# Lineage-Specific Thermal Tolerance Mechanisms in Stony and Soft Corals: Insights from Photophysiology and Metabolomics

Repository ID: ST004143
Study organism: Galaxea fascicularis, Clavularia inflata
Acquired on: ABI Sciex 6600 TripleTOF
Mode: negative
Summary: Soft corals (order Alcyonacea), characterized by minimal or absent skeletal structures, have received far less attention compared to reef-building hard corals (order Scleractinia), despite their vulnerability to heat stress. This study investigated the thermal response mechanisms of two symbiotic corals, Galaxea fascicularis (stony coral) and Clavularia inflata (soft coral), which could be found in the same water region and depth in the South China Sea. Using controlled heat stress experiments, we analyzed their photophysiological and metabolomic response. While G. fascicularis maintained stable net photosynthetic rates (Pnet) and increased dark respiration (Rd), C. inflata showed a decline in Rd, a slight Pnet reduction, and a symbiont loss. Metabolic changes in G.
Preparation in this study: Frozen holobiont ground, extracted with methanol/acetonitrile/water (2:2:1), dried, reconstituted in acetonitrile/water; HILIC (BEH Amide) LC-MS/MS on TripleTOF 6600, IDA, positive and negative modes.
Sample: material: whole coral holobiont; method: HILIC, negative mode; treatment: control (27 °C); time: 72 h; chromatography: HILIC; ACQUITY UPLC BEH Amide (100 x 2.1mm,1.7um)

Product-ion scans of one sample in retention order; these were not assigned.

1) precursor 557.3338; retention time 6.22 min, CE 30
    [539.335,100]

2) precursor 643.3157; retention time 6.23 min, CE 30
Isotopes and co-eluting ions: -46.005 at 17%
    [599.321,100]
    [616.339,34]
    [625.327,68]

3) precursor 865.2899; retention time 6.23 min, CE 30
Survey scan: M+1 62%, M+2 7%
    [719.219,100]

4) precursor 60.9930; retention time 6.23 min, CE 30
    [42.001,51]
    [60.994,100]

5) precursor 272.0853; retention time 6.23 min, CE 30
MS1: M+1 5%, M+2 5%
    [104.034,39]
    [127.052,68]
    [128.037,26]
    [145.062,100]

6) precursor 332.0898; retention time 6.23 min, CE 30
    [62.992,15]
    [72.994,11]
    [127.047,29]
    [145.059,100]

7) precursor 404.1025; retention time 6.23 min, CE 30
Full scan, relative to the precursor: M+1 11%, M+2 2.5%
    [59.015,3]
    [61.989,100]
    [145.098,4]
    [258.142,13]

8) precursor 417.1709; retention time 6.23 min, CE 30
    [59.012,30]
    [115.039,76]
    [146.102,47]
    [170.056,17]
    [273.009,86]
    [373.139,100]

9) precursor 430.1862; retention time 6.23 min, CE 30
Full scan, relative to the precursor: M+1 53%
    [145.097,100]

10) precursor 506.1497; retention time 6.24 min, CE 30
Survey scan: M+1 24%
    [101.028,9]
    [161.043,32]
    [164.037,100]
    [179.055,46]

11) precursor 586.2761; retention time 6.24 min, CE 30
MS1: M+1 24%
    [244.165,100]
    [586.280,31]

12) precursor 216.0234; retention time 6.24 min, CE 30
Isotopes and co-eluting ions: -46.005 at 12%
    [61.990,100]

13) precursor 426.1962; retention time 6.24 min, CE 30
    [145.093,21]
    [258.146,100]

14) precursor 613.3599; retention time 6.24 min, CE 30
    [613.331,80]
    [613.360,100]
    [613.386,53]

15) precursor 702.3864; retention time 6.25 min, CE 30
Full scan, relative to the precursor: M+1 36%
    [702.359,100]
    [702.393,25]
    [702.403,75]

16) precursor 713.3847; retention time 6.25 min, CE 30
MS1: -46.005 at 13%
    [713.391,100]

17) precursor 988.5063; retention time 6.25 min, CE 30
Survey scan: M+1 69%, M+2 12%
    [988.411,9]
    [988.431,6]
    [988.465,23]
    [988.508,100]
    [988.538,54]

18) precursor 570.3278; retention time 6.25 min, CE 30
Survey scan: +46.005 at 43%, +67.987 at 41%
    [543.331,18]
    [570.326,100]

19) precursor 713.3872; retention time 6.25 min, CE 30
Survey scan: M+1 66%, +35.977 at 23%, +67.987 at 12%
    [678.370,77]
    [695.380,100]

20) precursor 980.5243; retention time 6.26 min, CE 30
    [918.465,100]

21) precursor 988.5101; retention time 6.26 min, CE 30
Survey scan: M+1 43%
    [988.453,16]
    [988.509,100]

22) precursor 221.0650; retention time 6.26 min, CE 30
    [59.012,100]

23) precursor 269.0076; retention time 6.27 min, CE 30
    [74.006,100]

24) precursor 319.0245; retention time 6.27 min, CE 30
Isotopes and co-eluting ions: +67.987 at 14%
    [59.017,11]
    [127.049,36]
    [145.063,100]
    [171.004,15]

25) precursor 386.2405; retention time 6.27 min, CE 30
    [145.093,100]

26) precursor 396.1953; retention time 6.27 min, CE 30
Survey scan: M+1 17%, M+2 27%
    [59.012,15]
    [145.062,100]

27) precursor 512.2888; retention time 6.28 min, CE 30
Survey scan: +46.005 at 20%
    [96.009,3]
    [238.077,21]
    [424.231,6]
    [441.256,100]

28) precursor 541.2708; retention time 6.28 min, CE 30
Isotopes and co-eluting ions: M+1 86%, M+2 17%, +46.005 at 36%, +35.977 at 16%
    [294.898,16]
    [484.252,42]
    [514.261,100]

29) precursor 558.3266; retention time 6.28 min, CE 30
    [528.305,36]
    [558.322,100]

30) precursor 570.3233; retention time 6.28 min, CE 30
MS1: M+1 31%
    [499.306,9]
    [526.294,4]
    [555.295,6]
    [568.531,2]
    [570.322,100]

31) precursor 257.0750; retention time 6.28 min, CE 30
    [59.014,37]
    [97.012,16]
    [109.041,8]
    [156.983,20]
    [174.988,32]
    [178.979,43]
    [213.083,12]
    [238.956,100]

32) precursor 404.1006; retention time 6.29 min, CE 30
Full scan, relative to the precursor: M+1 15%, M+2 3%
    [61.988,100]

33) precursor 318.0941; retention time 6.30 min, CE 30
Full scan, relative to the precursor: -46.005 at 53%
    [60.994,11]
    [78.959,48]
    [96.972,4]
    [122.982,5]
    [124.999,24]
    [131.046,3]
    [152.994,22]
    [153.007,6]
    [167.010,8]
    [168.047,4]
    [171.005,100]
    [180.019,2]
    [181.026,14]
    [182.055,10]
    [197.022,28]
    [226.042,8]
    [226.053,5]
    [241.067,3]

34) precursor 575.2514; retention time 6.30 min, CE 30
    [141.013,4]
    [384.179,17]
    [531.251,19]
    [557.237,18]
    [575.256,100]

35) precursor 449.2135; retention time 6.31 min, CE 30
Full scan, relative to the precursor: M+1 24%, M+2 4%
    [127.053,4]
    [128.035,34]
    [147.042,13]
    [275.095,100]
    [284.126,6]

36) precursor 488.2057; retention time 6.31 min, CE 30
    [44.999,3]
    [89.024,2]
    [101.027,3]
    [119.035,2]
    [127.054,7]
    [128.033,5]
    [128.053,4]
    [143.038,4]
    [145.060,100]
    [146.045,12]
    [146.063,34]
    [161.046,15]
    [162.049,4]
    [179.052,3]
    [221.065,5]
    [222.072,9]
    [329.160,3]
    [444.182,18]
    [458.287,2]
    [470.220,2]
    [488.202,8]

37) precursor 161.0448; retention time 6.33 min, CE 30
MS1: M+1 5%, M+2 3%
    [59.017,100]

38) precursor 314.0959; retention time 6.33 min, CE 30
    [61.990,43]
    [146.047,100]

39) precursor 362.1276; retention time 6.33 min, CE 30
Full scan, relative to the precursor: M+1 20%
    [86.021,51]
    [130.059,31]
    [302.110,72]
    [332.117,100]

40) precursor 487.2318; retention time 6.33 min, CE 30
    [101.024,4]
    [127.050,6]
    [145.062,100]
    [161.045,4]
    [179.056,3]
    [221.065,3]

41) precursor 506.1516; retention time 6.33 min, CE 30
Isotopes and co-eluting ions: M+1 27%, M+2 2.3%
    [164.038,100]

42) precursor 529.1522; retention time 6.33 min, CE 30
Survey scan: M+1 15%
    [145.054,16]
    [511.258,29]
    [529.158,100]

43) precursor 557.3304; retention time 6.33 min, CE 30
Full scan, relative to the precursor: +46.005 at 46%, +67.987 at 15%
    [214.059,100]
    [539.294,53]

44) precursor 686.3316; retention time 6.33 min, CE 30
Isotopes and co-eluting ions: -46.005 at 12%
    [668.331,100]

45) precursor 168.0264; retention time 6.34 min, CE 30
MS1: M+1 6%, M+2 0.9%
    [100.042,100]

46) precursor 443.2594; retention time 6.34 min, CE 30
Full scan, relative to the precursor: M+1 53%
    [145.094,57]
    [443.260,100]

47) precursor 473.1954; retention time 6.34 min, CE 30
    [89.024,2]
    [101.022,3]
    [113.035,14]
    [114.017,4]
    [131.046,100]
    [161.043,3]
    [221.070,4]
    [372.929,2]

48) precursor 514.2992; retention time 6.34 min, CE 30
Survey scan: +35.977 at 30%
    [131.084,1]
    [145.062,6]
    [172.098,3]
    [173.104,6]
    [201.106,3]
    [382.160,8]
    [496.284,15]
    [514.297,100]

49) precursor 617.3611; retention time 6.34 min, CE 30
    [465.202,24]
    [573.352,39]
    [588.819,100]
    [599.273,74]

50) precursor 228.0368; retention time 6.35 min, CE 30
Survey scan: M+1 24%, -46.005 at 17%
    [102.054,100]
    [166.037,64]

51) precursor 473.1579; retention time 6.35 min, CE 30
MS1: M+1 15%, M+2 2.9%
    [73.029,2]
    [89.023,3]
    [101.025,2]
    [113.036,8]
    [114.018,4]
    [131.046,100]
    [161.045,3]
    [179.056,3]
    [221.065,4]
    [229.171,4]
    [443.244,5]

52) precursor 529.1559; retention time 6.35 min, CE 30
    [145.066,6]
    [146.043,6]
    [179.055,2]
    [469.143,35]
    [486.120,8]
    [511.276,30]
    [529.156,100]

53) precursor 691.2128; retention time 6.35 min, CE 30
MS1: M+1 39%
    [141.020,1]
    [367.116,2]
    [529.144,7]
    [628.979,1]
    [631.185,5]
    [664.394,3]
    [691.211,100]

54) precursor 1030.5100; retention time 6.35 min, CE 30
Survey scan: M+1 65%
    [1030.455,8]
    [1030.495,100]
    [1030.579,19]
    [1030.606,11]

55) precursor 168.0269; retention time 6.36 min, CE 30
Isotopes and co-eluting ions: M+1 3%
    [100.043,100]

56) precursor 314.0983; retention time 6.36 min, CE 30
    [146.045,93]
    [168.024,100]

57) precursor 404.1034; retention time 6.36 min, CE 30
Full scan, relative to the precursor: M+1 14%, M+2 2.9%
    [61.989,100]

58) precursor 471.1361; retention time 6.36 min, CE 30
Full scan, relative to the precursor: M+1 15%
    [59.017,10]
    [85.031,37]
    [129.021,100]
    [145.063,24]
    [161.043,52]

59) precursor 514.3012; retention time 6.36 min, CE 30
    [131.082,25]
    [146.048,53]
    [472.298,72]
    [514.309,100]

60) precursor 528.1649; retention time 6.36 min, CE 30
    [359.043,22]
    [445.938,100]
    [465.967,77]
